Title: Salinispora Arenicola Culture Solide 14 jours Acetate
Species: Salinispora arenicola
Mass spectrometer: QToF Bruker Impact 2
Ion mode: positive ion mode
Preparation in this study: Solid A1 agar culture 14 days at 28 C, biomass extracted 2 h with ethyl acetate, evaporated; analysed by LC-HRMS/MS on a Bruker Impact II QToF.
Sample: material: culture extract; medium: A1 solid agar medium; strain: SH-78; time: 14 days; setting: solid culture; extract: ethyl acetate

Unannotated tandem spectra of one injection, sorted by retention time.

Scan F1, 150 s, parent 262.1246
91.054 100
105.037 8
111.081 9
114.093 10
120.080 12
130.064 20
143.106 7
157.082 8
175.088 29
198.130 8
203.083 39
233.131 9
245.094 32
246.099 19

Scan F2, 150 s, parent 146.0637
51.023 2
53.038 5
65.038 3
77.038 3
89.039 2
90.046 2
91.054 20
95.048 3
104.050 3
105.046 2
117.058 8
118.065 17
128.050 1
146.060 100

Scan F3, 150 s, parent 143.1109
53.039 17
55.054 19
71.049 53
79.054 18
85.064 21
90.947 24
91.054 100
95.087 18
108.958 90
116.965 22
117.058 42
118.065 65
118.963 22
125.097 25

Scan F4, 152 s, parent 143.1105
55.054 24
65.038 20
71.049 100
77.039 19
79.053 22
83.049 22
91.054 98
104.050 25
105.045 19
108.958 64
117.057 37
118.066 42
118.963 22
126.969 21

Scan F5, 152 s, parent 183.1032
72.937 24
90.948 26
108.958 100
113.965 27
116.969 18
121.075 61
131.975 69
133.075 36
135.090 17
148.977 19
152.032 26
159.967 20
165.100 21
166.046 19

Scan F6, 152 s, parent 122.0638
51.024 49
53.039 34
77.039 38
79.053 55
80.049 28
91.052 17
95.049 51
103.055 31
105.033 100
105.044 41
105.071 21
108.956 23
116.965 24
122.061 20

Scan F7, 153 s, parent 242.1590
84.045 100
86.068 17
86.097 82
105.034 16
107.050 17
116.052 12
129.066 24
153.104 26
155.079 14
197.128 78
198.087 18
198.133 22
201.974 22
225.124 31

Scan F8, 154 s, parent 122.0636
51.023 22
53.038 22
77.039 19
79.055 35
80.049 19
95.049 34
96.044 12
105.033 100
105.045 13
105.070 12
106.037 8
108.958 11
116.964 11
122.061 22

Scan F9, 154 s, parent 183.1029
70.065 20
86.096 25
90.948 25
97.969 19
108.959 52
121.075 100
126.968 23
131.974 66
135.090 45
145.075 20
148.979 19
153.102 26
159.967 19
181.100 21

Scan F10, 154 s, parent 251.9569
78.033 72
91.058 13
95.013 10
106.029 78
107.033 17
123.082 12
124.041 31
136.071 11
154.041 10
154.062 10
161.084 11
195.113 17
233.941 100
240.901 14

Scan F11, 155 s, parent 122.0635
51.022 15
53.038 36
57.060 6
77.039 29
79.054 31
80.048 17
90.947 6
95.050 12
96.044 8
105.034 100
105.045 18
106.037 8
108.958 7
122.060 14

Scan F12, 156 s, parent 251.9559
51.022 7
78.034 52
84.044 7
98.984 6
105.033 11
106.029 61
110.064 7
116.966 7
124.039 24
154.078 6
189.137 6
229.963 6
233.941 100
234.943 8
